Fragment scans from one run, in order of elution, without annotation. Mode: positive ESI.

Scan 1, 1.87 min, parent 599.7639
m/z, Relative [%]
136.075, 100
348.119, 16
345.177, 11
235.147, 9
366.130, 9
234.146, 8
302.095, 8
293.113, 7
203.066, 6
349.119, 6
373.139, 5
137.079, 5
175.074, 5
362.204, 5
265.116, 5
344.190, 5
216.098, 4
562.285, 4

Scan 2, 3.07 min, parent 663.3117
m/z, Relative [%]
628.342, 100
187.107, 69
344.144, 43
629.344, 29
578.337, 26
86.097, 24
231.062, 23
386.166, 23
175.118, 22
202.083, 21
271.139, 19
368.156, 17
136.075, 16
145.060, 14
285.118, 13
661.347, 12
185.093, 12
361.183, 12

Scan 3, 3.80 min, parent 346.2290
m/z, Relative [%]
251.149, 100
166.060, 65
234.124, 54
110.071, 47
223.154, 25
252.154, 15
209.140, 13
120.079, 13
86.098, 11
70.066, 10
178.131, 10
332.209, 9
237.133, 9
229.156, 8
190.132, 6
129.102, 6
136.071, 6
167.067, 6

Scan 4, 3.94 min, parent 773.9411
m/z, Relative [%]
480.275, 100
462.265, 52
481.278, 31
126.021, 23
337.251, 19
463.268, 15
355.261, 14
498.286, 10
482.277, 9
338.254, 5
464.267, 4
356.265, 4
319.239, 4
499.290, 3
450.265, 3
161.132, 3
208.062, 3
159.115, 2

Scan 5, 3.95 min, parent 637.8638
m/z, Relative [%]
227.174, 100
199.180, 77
326.243, 38
86.096, 20
136.075, 18
344.181, 16
171.147, 15
228.177, 14
199.142, 13
200.182, 11
284.137, 11
213.158, 10
175.118, 10
185.163, 9
256.141, 9
327.245, 8
590.304, 8
312.227, 7

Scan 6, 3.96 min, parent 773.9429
m/z, Relative [%]
480.276, 100
462.265, 51
481.279, 31
126.021, 30
337.251, 19
463.269, 16
355.261, 15
498.285, 11
482.277, 10
338.254, 5
464.264, 5
319.241, 4
356.264, 4
499.289, 4
450.264, 3
161.131, 3
208.062, 3
159.116, 3

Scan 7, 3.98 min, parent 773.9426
m/z, Relative [%]
480.276, 100
462.266, 52
126.021, 34
481.279, 33
337.251, 20
355.261, 16
463.269, 15
498.286, 12
482.277, 9
338.254, 5
464.267, 5
319.240, 5
356.265, 4
499.289, 4
450.266, 4
208.062, 3
159.115, 3
161.131, 3

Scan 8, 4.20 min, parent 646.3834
m/z, Relative [%]
215.138, 100
227.174, 29
199.179, 22
497.235, 14
86.097, 12
382.208, 12
155.080, 10
268.165, 10
568.270, 10
216.141, 9
301.111, 9
286.174, 9
70.066, 6
540.274, 6
120.079, 6
639.339, 5
551.248, 5
451.231, 5

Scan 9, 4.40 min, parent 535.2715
m/z, Relative [%]
462.267, 100
148.003, 64
484.249, 42
337.253, 40
502.261, 28
463.269, 26
413.262, 25
395.256, 21
520.270, 20
126.021, 17
500.214, 15
338.259, 15
359.234, 12
319.242, 11
518.226, 10
208.063, 10
485.253, 9
480.276, 9

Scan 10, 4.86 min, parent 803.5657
m/z, Relative [%]
341.246, 100
359.257, 46
342.249, 25
360.260, 11
355.262, 11
373.272, 8
323.235, 6
377.267, 4
412.305, 4
343.253, 3
356.265, 3
374.276, 2

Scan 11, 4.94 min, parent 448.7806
m/z, Relative [%]
447.241, 100
429.231, 22
355.262, 17
446.277, 11
147.115, 6
159.116, 6
430.228, 6
356.264, 5
446.779, 5
437.271, 4
145.100, 4
133.064, 4
149.131, 4
373.272, 4
411.219, 4
105.070, 3
95.086, 3
135.113, 3

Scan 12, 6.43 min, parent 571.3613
m/z, Relative [%]
217.084, 100
496.353, 49
247.094, 47
291.086, 31
216.077, 26
218.088, 18
497.360, 16
248.100, 8
175.074, 6
292.084, 5
201.092, 4
273.071, 4
215.066, 3
498.363, 3
245.080, 2
257.116, 2
189.089, 2
249.099, 2

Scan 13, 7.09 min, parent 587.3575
m/z, Relative [%]
217.084, 100
247.094, 49
512.347, 45
291.086, 40
513.350, 23
216.077, 21
248.097, 13
218.087, 13
438.263, 9
292.088, 9
426.266, 7
165.091, 7
151.076, 5
558.013, 5
514.358, 5
495.341, 5
552.334, 5

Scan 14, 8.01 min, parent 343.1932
m/z, Relative [%]
343.194, 100
325.187, 6
132.008, 5

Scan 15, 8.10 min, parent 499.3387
m/z, Relative [%]
499.339, 100
140.066, 12
497.327, 7
481.329, 4
337.198, 3
497.285, 3

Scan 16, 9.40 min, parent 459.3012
m/z, Relative [%]
347.177, 100
291.114, 74
235.051, 69
348.179, 33
292.117, 19
236.054, 13
403.240, 12
349.185, 7
147.115, 5
159.018, 4

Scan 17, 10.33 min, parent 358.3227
m/z, Relative [%]
219.174, 100
203.143, 16
273.219, 15
343.302, 12
220.176, 11
161.093, 7
217.163, 5

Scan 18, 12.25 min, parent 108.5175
m/z, Relative [%]
99.948, 100
57.937, 97
97.009, 67
101.948, 49
90.948, 42
106.015, 37
102.955, 24
96.010, 24
88.004, 21
72.937, 21
92.949, 15
84.945, 12
87.007, 10
74.938, 10
97.952, 10

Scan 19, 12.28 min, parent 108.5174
m/z, Relative [%]
99.948, 100
90.948, 36
87.004, 32
72.938, 23
57.938, 9
96.011, 9
97.008, 8
88.006, 7
55.936, 7
100.943, 6

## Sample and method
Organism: Mus musculus
Acquired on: impact
Preparation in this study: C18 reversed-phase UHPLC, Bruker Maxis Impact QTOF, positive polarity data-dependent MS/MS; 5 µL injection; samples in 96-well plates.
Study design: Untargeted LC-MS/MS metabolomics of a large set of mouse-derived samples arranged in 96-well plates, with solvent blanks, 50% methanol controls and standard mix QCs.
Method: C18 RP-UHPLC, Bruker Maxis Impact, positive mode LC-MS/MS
